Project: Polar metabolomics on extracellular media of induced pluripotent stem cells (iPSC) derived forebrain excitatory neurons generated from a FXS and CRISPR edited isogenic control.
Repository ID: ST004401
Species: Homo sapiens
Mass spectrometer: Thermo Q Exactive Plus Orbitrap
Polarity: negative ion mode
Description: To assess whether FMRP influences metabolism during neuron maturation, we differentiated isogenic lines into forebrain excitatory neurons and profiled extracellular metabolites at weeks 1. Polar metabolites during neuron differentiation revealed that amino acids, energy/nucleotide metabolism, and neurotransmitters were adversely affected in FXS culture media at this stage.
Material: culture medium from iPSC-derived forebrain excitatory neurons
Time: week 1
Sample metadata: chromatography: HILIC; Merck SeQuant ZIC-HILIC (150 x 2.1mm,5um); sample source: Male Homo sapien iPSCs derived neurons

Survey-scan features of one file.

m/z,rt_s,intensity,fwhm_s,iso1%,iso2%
107.031,173,4.6e4,7,-,-
204.052,173,4.4e4,10,-,-
151.025,173,4.0e4,9,-,-
192.041,173,3.3e4,6,-,-
217.084,174,5.2e4,10,-,-
254.116,174,5.0e4,9,-,-
109.051,174,4.3e4,7,-,-
221.068,174,4.0e4,14,-,-
192.066,174,3.4e4,10,-,-
398.006,175,3.7e4,16,-,-
397.831,176,3.5e4,25,83,-
74.989,176,3.0e4,6,-,-
282.252,176,3.0e4,12,-,-
398.130,176,3.1e4,13,-,-
139.061,179,5.3e4,29,-,-
175.025,179,4.4e4,6,-,-
194.905,179,3.9e4,9,-,-
97.039,180,2.6e5,130,-,-
117.020,180,2.4e5,7,-,-
106.043,180,9.5e4,42,-,-
106.043,180,8.1e4,9,-,-
328.046,180,7.4e4,51,-,-
93.019,180,7.1e4,56,-,-
197.057,180,6.6e4,33,-,-
120.032,180,6.1e4,12,-,-
208.062,180,6.0e4,20,-,-
149.071,180,5.9e4,23,-,-
129.045,180,5.9e4,13,-,-
188.082,180,5.7e4,12,-,-
199.081,180,5.3e4,20,-,-
145.059,180,5.3e4,22,-,-
186.067,180,4.9e4,6,-,-
136.990,180,4.8e4,33,-,-
165.018,180,4.4e4,16,-,-
112.003,180,4.2e4,13,-,-
103.029,180,4.2e4,6,-,-
103.998,180,4.2e4,24,-,-
99.522,180,4.0e4,24,-,-
167.045,180,3.9e4,14,-,-
168.077,180,3.8e4,12,-,-
233.104,180,3.4e4,7,-,-
198.539,182,4.8e4,13,-,-
174.086,182,4.2e4,6,-,-
110.071,182,4.1e4,13,-,-
185.154,182,3.8e4,7,-,-
140.071,182,3.6e4,7,-,-
160.087,182,3.5e4,7,-,-
133.991,183,4.4e4,12,-,-
88.577,183,4.4e4,17,-,-
121.014,183,4.1e4,9,-,-
398.109,183,1.1e5,17,-,-
124.062,184,9.2e4,17,-,-
158.081,186,5.9e4,27,-,-
96.044,186,5.8e4,20,-,-
173.065,186,5.6e4,7,-,-
95.979,186,4.8e4,14,-,-
221.104,186,4.1e4,13,-,-
228.052,186,3.9e4,4,-,-
111.008,186,3.8e4,9,-,-
117.020,187,2.3e5,13,-,-
123.030,187,1.1e5,85,-,-
95.060,187,1.0e5,125,-,-
217.073,187,9.9e4,86,-,-
134.054,187,7.5e4,58,-,-
137.071,187,7.2e4,120,-,-
124.014,187,6.9e4,19,-,-
131.060,187,6.6e4,19,-,-
141.020,187,6.2e4,13,-,-
155.045,187,6.2e4,10,-,-
216.052,187,5.7e4,7,-,-
192.077,187,5.4e4,10,-,-
217.084,187,5.3e4,6,-,-
180.041,187,5.2e4,50,-,-
199.098,187,4.6e4,10,-,-
398.044,187,4.0e4,9,-,-
100.998,189,1.2e5,20,-,-
136.014,189,1.2e5,95,-,-
123.066,189,8.3e4,43,-,-
126.019,189,7.3e4,57,-,-
199.081,189,6.9e4,11,-,-
72.008,189,6.1e4,56,-,-
204.052,189,5.8e4,9,-,-
148.070,189,5.7e4,19,-,-
163.070,189,5.3e4,19,-,-
123.038,189,5.2e4,17,-,-
124.059,189,5.1e4,6,-,-
78.957,189,4.1e4,10,-,-
136.998,189,3.8e4,9,-,-
79.956,190,1.4e5,9,-,-
166.017,190,5.7e4,20,-,-
160.087,190,3.6e4,7,-,-
534.107,192,1.2e5,11,25,-
163.112,192,5.7e4,46,-,-
185.111,193,9.5e4,164,-,-
137.939,193,6.4e4,94,-,-
107.031,193,4.5e4,6,-,-
190.081,193,4.3e4,14,-,-
164.020,193,4.2e4,13,-,-
120.032,193,4.1e4,6,-,-
179.093,193,3.5e4,6,-,-
257.240,193,3.1e4,9,-,-
94.003,195,2.5e5,39,-,-
752.144,195,2.3e5,13,41,-
110.023,195,1.4e5,209,-,-
115.014,195,1.3e5,55,-,-
73.016,195,1.1e5,26,-,-
112.050,195,7.9e4,107,-,-
126.929,195,7.4e4,11,-,-
116.034,195,7.3e4,49,-,-
109.003,195,7.3e4,19,-,-
76.987,195,7.2e4,14,-,-
356.048,195,6.9e4,14,-,-
141.029,195,6.2e4,20,-,-
124.039,195,6.2e4,6,-,-
143.070,195,5.2e4,42,-,-
112.003,195,5.1e4,6,-,-
256.095,195,4.7e4,6,-,-
201.041,195,4.7e4,23,-,-
208.062,195,4.3e4,7,-,-
309.098,195,3.0e4,6,-,-
229.092,195,3.0e4,4,-,-
355.055,195,1.8e5,16,-,-
176.020,196,2.5e5,16,-,-
106.044,196,9.1e4,14,-,-
128.926,196,7.0e4,7,-,-
119.048,196,5.8e4,17,-,-
185.070,196,3.6e4,6,-,-
774.126,197,6.6e4,11,-,-
206.068,197,6.5e4,22,-,-
126.055,197,5.9e4,32,-,-
367.028,197,4.1e4,16,-,-
356.058,197,4.1e4,9,-,-
564.137,198,3.2e4,19,33,-
107.038,199,1.1e5,4,-,-
352.041,199,1.1e5,22,-,-
131.932,199,5.2e4,7,-,-
151.070,200,9.3e4,30,-,-
145.059,200,5.3e4,19,-,-
242.566,200,4.6e4,16,-,-
233.068,200,4.0e4,7,-,-
224.069,200,3.5e4,4,-,-
258.135,201,4.6e4,20,-,-
126.930,202,1.0e5,12,-,-
375.031,202,9.2e4,23,28,-
128.927,202,8.3e4,10,-,-
72.992,202,7.8e4,30,-,-
398.109,202,5.4e4,5,-,-
126.939,203,7.9e4,11,-,-
79.956,203,6.8e4,38,-,-
228.100,203,3.7e4,6,-,-
220.101,203,3.1e4,4,-,-
177.041,205,1.4e5,78,-,-
131.043,205,1.1e5,123,-,-
144.019,205,9.8e4,162,-,-
76.987,205,7.8e4,17,-,-
102.055,205,6.5e4,39,-,-
122.043,205,5.8e4,17,-,-
124.014,205,5.8e4,16,-,-
127.014,205,5.6e4,9,-,-
83.032,205,5.5e4,12,-,-
192.077,205,5.1e4,16,-,-
185.057,205,4.8e4,12,-,-
188.046,205,4.8e4,10,-,-
135.019,206,1.7e5,173,-,-
113.034,206,1.5e5,127,-,-
97.003,206,1.2e5,66,-,-
170.081,206,9.3e4,29,-,-
178.073,206,8.1e4,105,-,-
141.066,206,8.1e4,123,-,-
207.088,206,7.3e4,42,-,-
121.003,206,7.0e4,33,-,-
139.014,206,6.9e4,22,-,-
155.045,206,5.9e4,19,-,-
139.006,206,3.8e4,20,-,-
117.020,207,2.5e5,14,-,-
138.030,207,2.2e5,122,-,-
160.062,207,2.2e5,122,-,-
155.035,207,2.2e5,42,-,-
151.061,207,1.8e5,122,-,-
178.061,207,1.7e5,124,-,-
143.035,207,1.6e5,43,-,-
176.057,207,1.5e5,111,-,-
140.045,207,1.4e5,124,-,-
201.089,207,1.4e5,65,-,-
203.057,207,1.3e5,138,-,-
118.004,207,1.1e5,17,-,-
212.057,207,9.8e4,190,-,-
146.046,207,9.7e4,39,-,-
160.070,207,8.8e4,42,-,-
187.081,207,8.8e4,42,-,-
106.043,207,7.9e4,23,-,-
170.071,207,7.4e4,55,-,-
164.065,207,7.2e4,107,-,-
181.051,207,7.2e4,42,-,-
215.068,207,6.7e4,13,-,-
153.066,207,6.4e4,42,-,-
259.095,207,6.4e4,17,-,-
206.068,207,6.2e4,10,-,-
199.098,207,5.9e4,10,-,-
125.071,207,5.9e4,85,-,-
168.041,207,5.8e4,27,-,-
152.082,207,5.8e4,14,-,-
171.030,207,5.6e4,13,-,-
199.081,207,5.4e4,13,-,-
131.060,207,5.4e4,10,-,-
176.093,207,5.3e4,43,-,-
103.998,207,5.2e4,42,-,-
189.096,207,4.9e4,9,-,-
190.081,207,4.9e4,7,-,-
252.089,207,4.8e4,6,-,-
99.008,207,4.7e4,9,-,-
174.086,207,4.4e4,6,-,-
211.081,207,4.3e4,10,-,-
111.044,207,4.3e4,6,-,-
265.085,207,4.3e4,19,-,-
175.098,207,4.3e4,6,-,-
179.093,207,4.1e4,7,-,-
221.068,207,4.0e4,10,-,-
140.071,207,3.9e4,7,-,-
96.019,207,3.5e4,13,-,-
77.013,207,3.5e4,10,-,-
147.019,207,3.3e4,7,-,-
245.104,207,3.2e4,4,-,-
298.106,207,3.1e4,4,-,-
174.041,209,7.8e4,75,-,-
186.067,209,6.7e4,19,-,-
192.088,209,5.7e4,35,-,-
194.056,209,4.7e4,10,-,-
129.045,209,4.5e4,12,-,-
85.039,209,4.4e4,6,-,-
217.109,209,4.3e4,7,-,-
88.039,210,5.7e4,89,-,-
151.014,210,3.7e4,7,-,-
340.117,212,7.3e4,20,-,-
186.041,212,6.9e4,63,-,-
160.087,212,5.2e4,25,-,-
175.025,212,4.8e4,16,-,-
245.079,212,4.0e4,12,-,-
321.122,212,3.0e4,6,-,-
124.039,213,5.0e4,19,-,-
127.014,213,4.1e4,7,-,-
110.071,213,3.6e4,7,-,-
173.065,213,3.5e4,7,-,-
165.018,215,6.0e4,19,-,-
220.101,215,4.1e4,9,-,-
271.131,215,3.2e4,17,-,-
129.018,216,1.0e5,140,-,-
146.024,216,9.6e4,171,-,-
117.055,216,4.9e4,23,-,-
148.014,216,3.3e4,9,-,-
168.049,218,6.6e4,93,-,-
254.076,218,3.7e4,7,-,-
111.008,218,3.6e4,10,-,-
286.141,218,3.0e4,33,-,-
71.012,219,6.5e4,36,-,-
184.097,219,4.7e4,9,-,-
117.927,219,4.4e4,10,-,-
157.086,219,3.2e4,7,-,-
160.014,219,3.2e4,7,-,-
167.107,221,3.6e4,6,-,-
206.068,222,4.8e4,19,-,-
112.014,222,4.0e4,10,-,-
91.012,222,3.9e4,6,-,-
163.070,222,3.6e4,7,-,-
128.071,222,3.0e4,6,-,-
100.039,223,2.2e5,181,-,-
117.020,223,2.2e5,12,-,-
107.037,223,2.0e5,6,-,-
197.083,223,1.2e5,38,-,-
263.077,223,7.9e4,29,-,-
139.061,223,6.9e4,9,-,-
170.072,223,6.5e4,19,-,-
158.081,223,6.3e4,27,-,-
84.044,223,5.6e4,50,-,-
145.059,223,5.2e4,9,-,-
112.003,223,5.0e4,27,-,-
120.032,223,5.0e4,26,-,-
163.025,223,4.8e4,12,-,-
171.030,223,4.2e4,19,-,-
188.046,223,4.0e4,10,-,-
258.111,223,3.7e4,4,-,-
222.099,223,3.5e4,4,-,-
192.088,223,3.5e4,9,-,-
165.030,223,3.1e4,13,-,-
93.044,225,1.7e5,23,-,-
93.019,226,7.2e4,61,-,-
133.991,228,2.1e5,14,-,-
227.068,228,8.0e4,8,-,-
131.060,228,6.5e4,22,-,-
162.041,228,5.8e4,78,-,-
215.068,228,5.7e4,14,-,-
180.041,228,5.3e4,39,-,-
224.057,228,4.5e4,13,-,-
95.979,228,4.5e4,32,-,-
129.045,228,4.2e4,7,-,-
204.052,228,4.1e4,12,-,-
179.093,228,3.6e4,6,-,-
163.112,229,5.9e4,88,-,-
92.013,229,5.2e4,16,-,-
344.130,229,4.9e4,10,-,-
151.014,229,4.3e4,17,-,-
248.973,229,3.9e4,6,-,-
211.081,229,3.7e4,6,-,-
203.076,229,3.7e4,6,-,-
166.050,231,2.0e5,14,-,-
345.126,231,1.6e5,11,23,-
164.057,231,6.1e4,16,-,-
122.060,232,7.3e4,16,-,-
117.020,234,2.2e5,12,-,-
138.055,234,1.2e5,19,-,-
167.057,234,1.2e5,170,-,-
189.041,234,9.7e4,49,-,-
113.023,234,6.6e4,58,-,-
136.039,234,5.9e4,28,-,-
149.071,234,5.7e4,20,-,-
190.081,234,5.0e4,12,-,-
175.025,234,4.8e4,43,-,-
168.041,234,4.8e4,16,-,-
179.093,234,4.8e4,13,-,-
226.092,234,4.3e4,17,-,-
147.075,234,4.1e4,12,-,-
117.928,234,4.1e4,6,-,-
168.077,234,3.9e4,9,-,-
153.066,234,3.8e4,6,-,-
269.079,234,3.4e4,6,-,-
85.039,234,3.2e4,9,-,-
247.095,234,3.0e4,4,-,-
468.129,234,1.6e5,3,-,-
224.104,235,1.6e5,25,17,-
208.097,235,1.2e5,214,-,-
214.109,235,6.7e4,43,-,-
151.058,235,6.6e4,16,-,-
126.055,235,6.3e4,51,-,-
116.034,235,6.2e4,26,-,-
119.048,235,6.2e4,29,-,-
141.030,235,6.0e4,29,-,-
72.992,235,5.9e4,9,-,-
186.067,235,5.5e4,20,-,-
127.014,235,5.1e4,10,-,-
141.020,235,4.9e4,16,-,-
199.098,235,4.8e4,36,-,-
139.061,235,4.6e4,12,-,-
99.055,235,4.5e4,16,-,-
83.032,235,4.4e4,12,-,-
194.056,235,4.2e4,16,-,-
173.065,235,4.1e4,10,-,-
230.041,235,4.1e4,13,-,-
192.041,235,4.0e4,6,-,-
112.014,235,3.7e4,7,-,-
112.998,235,3.6e4,9,-,-
182.056,235,3.2e4,6,-,-
222.099,235,3.0e4,4,-,-
144.066,236,1.6e5,58,-,-
184.097,236,4.3e4,10,-,-
112.076,236,3.3e4,12,-,-
259.055,238,5.0e4,22,-,-
175.080,239,7.8e4,26,-,-
134.894,239,6.4e4,32,-,-
122.966,239,6.0e4,80,-,-
155.070,239,4.7e4,7,-,-
121.014,239,4.0e4,7,-,-
77.013,239,3.1e4,6,-,-
128.071,239,3.0e4,16,-,-
255.089,241,6.3e4,22,-,-
152.082,241,4.1e4,17,-,-
221.068,241,4.1e4,7,-,-
163.069,241,3.9e4,12,-,-
160.014,241,3.5e4,7,-,-
268.925,241,3.4e4,30,-,-
126.066,241,3.3e4,9,-,-
228.932,242,1.1e5,70,-,-
143.070,244,4.5e4,12,-,-
157.086,244,3.5e4,16,-,-
100.984,245,7.6e4,113,-,-
136.990,245,7.5e4,20,-,-
79.956,245,5.8e4,20,-,-
208.062,245,5.7e4,10,-,-
174.086,245,4.1e4,10,-,-
204.052,245,3.4e4,7,-,-
215.104,247,5.6e4,54,-,-
186.067,247,5.0e4,10,-,-
71.012,247,3.4e4,7,-,-
106.043,248,8.2e4,16,-,-
206.068,248,6.2e4,7,-,-
109.003,248,5.7e4,10,-,-
137.054,248,5.4e4,29,-,-
312.011,248,5.3e4,75,-,-
174.030,248,4.3e4,7,-,-
217.109,248,4.2e4,7,-,-
168.077,248,3.6e4,6,-,-
283.095,248,3.1e4,65,-,-
117.020,249,2.0e5,12,-,-
164.065,249,6.5e4,39,-,-
131.060,249,5.8e4,49,-,-
139.061,249,5.1e4,13,-,-
168.041,249,4.8e4,10,-,-
93.027,249,4.3e4,17,-,-
109.051,249,3.9e4,12,-,-
178.081,249,3.2e4,6,-,-
163.050,251,4.5e4,16,-,-
